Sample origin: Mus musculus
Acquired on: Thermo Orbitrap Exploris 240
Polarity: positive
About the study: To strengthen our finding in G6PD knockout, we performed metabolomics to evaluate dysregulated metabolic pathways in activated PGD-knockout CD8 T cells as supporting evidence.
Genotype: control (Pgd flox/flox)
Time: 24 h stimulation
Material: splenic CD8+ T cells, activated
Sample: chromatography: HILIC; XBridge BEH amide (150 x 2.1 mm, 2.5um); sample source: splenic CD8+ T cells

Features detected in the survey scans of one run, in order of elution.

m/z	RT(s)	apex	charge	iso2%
158.012	802	9.3e4	-	-
191.066	802	9.1e4	-	-
231.097	802	8.1e4	-	-
440.061	802	6.3e4	-	-
267.082	802	6.1e4	-	-
183.061	802	6.0e4	-	-
207.159	802	5.8e4	-	-
166.086	802	5.5e4	-	-
191.164	802	4.8e4	-	-
142.939	802	4.7e4	-	-
256.939	802	4.3e4	-	-
362.084	804	6.1e5	1	-
240.180	804	5.3e5	-	-
360.124	804	3.4e5	-	-
259.109	804	2.7e5	-	-
250.989	804	1.9e5	1	31
227.661	804	1.5e5	-	-
253.979	804	1.5e5	-	-
125.000	804	1.3e5	-	-
361.088	804	1.3e5	-	-
212.149	804	1.3e5	-	-
342.113	804	1.2e5	-	-
386.120	804	1.2e5	-	-
404.130	804	7.4e4	-	-
184.073	804	7.3e4	-	-
284.107	804	7.2e4	-	-
238.045	804	6.7e4	-	-
160.045	804	6.0e4	-	-
239.128	804	5.9e4	-	-
337.086	804	5.8e4	-	-
378.059	804	5.8e4	-	-
252.144	804	4.9e4	-	-
422.050	804	4.6e4	-	-
550.217	804	4.3e4	-	-
255.978	804	4.1e4	-	-
182.084	804	4.0e4	-	-
266.974	804	3.9e4	-	-
135.102	805	6.5e5	1	-
280.092	805	6.2e5	1	-
316.163	805	1.3e5	-	-
380.990	805	1.1e5	-	-
196.918	805	8.1e4	-	-
317.148	805	6.7e4	-	-
171.088	805	6.0e4	-	-
326.995	805	5.8e4	-	-
325.113	805	5.3e4	-	-
164.092	805	5.1e4	-	-
382.985	805	5.1e4	-	-
447.068	805	4.4e4	-	-
296.066	805	4.4e4	-	-
345.180	805	4.4e4	-	-
175.001	805	4.2e4	-	-
130.086	805	3.9e4	-	-
212.043	806	3.9e5	-	-
315.059	806	2.7e5	-	-
286.151	806	2.7e5	-	-
589.044	806	2.0e5	-	-
184.045	806	1.7e5	-	-
700.100	806	1.5e5	-	-
200.023	806	1.4e5	-	-
142.035	806	1.4e5	-	-
391.066	806	1.2e5	-	-
567.062	806	1.1e5	-	-
271.968	806	1.0e5	-	-
235.913	806	9.5e4	-	-
189.123	806	8.9e4	-	-
360.150	806	8.7e4	-	-
382.200	806	5.9e4	-	-
275.118	806	5.6e4	-	-
300.130	806	4.9e4	-	-
186.008	806	4.3e4	-	-
238.147	806	4.1e4	-	-
302.064	806	4.0e4	-	-
307.973	808	6.3e5	1	41
405.009	808	5.0e5	1	-
170.092	808	4.4e5	-	-
356.076	808	2.1e5	-	-
375.199	808	1.9e5	-	-
276.119	808	1.6e5	-	-
144.065	808	1.4e5	-	-
464.082	808	9.9e4	-	-
344.984	808	9.1e4	-	-
365.105	808	7.6e4	-	-
198.085	808	7.1e4	-	-
264.979	808	6.7e4	-	-
304.124	808	6.6e4	-	-
422.036	808	5.9e4	-	-
288.978	808	5.3e4	-	-
304.162	808	4.7e4	-	-
188.175	808	4.4e4	-	-
611.026	808	4.3e4	-	-
285.119	808	4.0e4	-	-
175.108	809	5.3e5	-	-
157.084	809	4.9e5	1	-
178.008	809	1.4e5	-	-
219.104	809	5.4e4	-	-
326.185	811	8.1e4	1	38
349.054	811	5.1e4	-	-
229.096	813	2.4e5	1	28
686.098	813	2.2e5	1	-
631.149	813	1.6e5	-	-
276.066	813	8.3e4	-	-
405.209	813	7.8e4	-	-
256.142	813	5.1e4	-	-
340.081	814	3.7e5	1	-
223.045	814	1.0e5	-	-
174.160	814	8.7e4	-	-
450.018	814	7.3e4	-	-
286.113	814	6.6e4	-	-
168.989	814	6.4e4	-	-
362.063	814	5.9e4	-	-
416.225	814	5.2e4	-	-
276.192	816	2.0e5	-	-
335.074	816	1.9e5	-	-
122.081	816	1.8e5	-	-
241.129	816	9.3e4	-	-
361.079	816	8.9e4	-	-
249.071	816	7.1e4	-	-
277.103	816	4.2e4	1	-
322.070	817	5.9e5	1	-
361.183	817	5.8e5	1	-
203.053	817	4.8e5	-	-
263.013	817	1.5e5	-	-
283.019	817	6.5e4	-	-
156.076	817	6.4e4	-	-
145.049	819	1.2e5	-	-
324.059	819	1.2e5	-	-
215.016	819	9.5e4	-	-
187.000	821	3.8e5	-	-
293.098	821	3.0e5	-	-
447.067	821	2.3e5	-	-
273.037	821	2.0e5	-	-
405.009	821	1.0e5	-	-
287.941	821	1.0e5	-	-
291.119	821	8.1e4	-	-
198.096	821	5.5e4	-	-
140.994	821	3.8e4	-	-
218.125	822	5.2e5	1	-
309.129	822	1.8e5	1	-
196.961	822	1.4e5	-	-
280.964	822	1.4e5	-	-
422.036	822	9.4e4	-	-
336.894	822	4.9e4	-	-
218.943	822	4.5e4	-	-
385.918	822	3.9e4	-	-
580.992	823	3.9e5	1	47
327.596	823	2.3e5	2	-
678.969	823	1.4e5	-	-
488.009	823	1.1e5	-	-
487.007	823	1.1e5	-	-
404.025	823	9.1e4	-	-
351.158	823	7.9e4	-	-
680.964	823	6.7e4	-	-
289.980	823	6.5e4	-	-
207.998	823	6.5e4	-	-
693.012	823	6.1e4	-	-
136.061	823	5.7e4	-	-
490.007	823	5.4e4	-	-
265.980	823	5.2e4	-	-
294.938	823	4.8e4	-	-
654.186	823	4.6e4	-	-
284.080	823	4.0e4	-	-
202.078	825	6.0e5	-	-
767.056	825	4.8e5	1	48
627.949	825	4.7e5	1	14
243.027	825	4.6e5	1	-
744.083	825	3.8e5	1	-
546.999	825	2.8e5	1	11
140.002	825	2.8e5	-	-
529.984	825	2.7e5	1	-
589.009	825	2.6e5	1	-
589.994	825	2.6e5	1	13
674.073	825	2.2e5	1	38
673.071	825	2.1e5	-	-
703.957	825	2.0e5	-	-
725.926	825	2.0e5	1	17
307.083	825	1.7e5	-	-
865.033	825	1.4e5	-	-
222.001	825	1.3e5	-	-
259.021	825	1.0e5	-	-
303.047	825	8.0e4	-	-
553.061	825	7.3e4	-	-
867.028	825	6.8e4	-	-
801.934	825	6.6e4	-	-
414.884	825	5.3e4	-	-
308.091	825	4.7e4	-	-
691.061	825	4.2e4	-	-
158.996	825	4.2e4	-	-
275.934	825	4.2e4	-	-
392.915	825	4.1e4	-	-
259.957	825	4.0e4	-	-
823.901	825	3.9e4	-	-
322.993	826	6.7e5	1	-
341.003	826	6.2e5	-	-
261.037	826	4.5e5	1	-
290.082	826	3.0e5	-	-
225.016	826	2.8e5	-	-
278.063	826	2.1e5	-	-
228.111	826	1.6e5	-	-
200.023	826	1.4e5	-	-
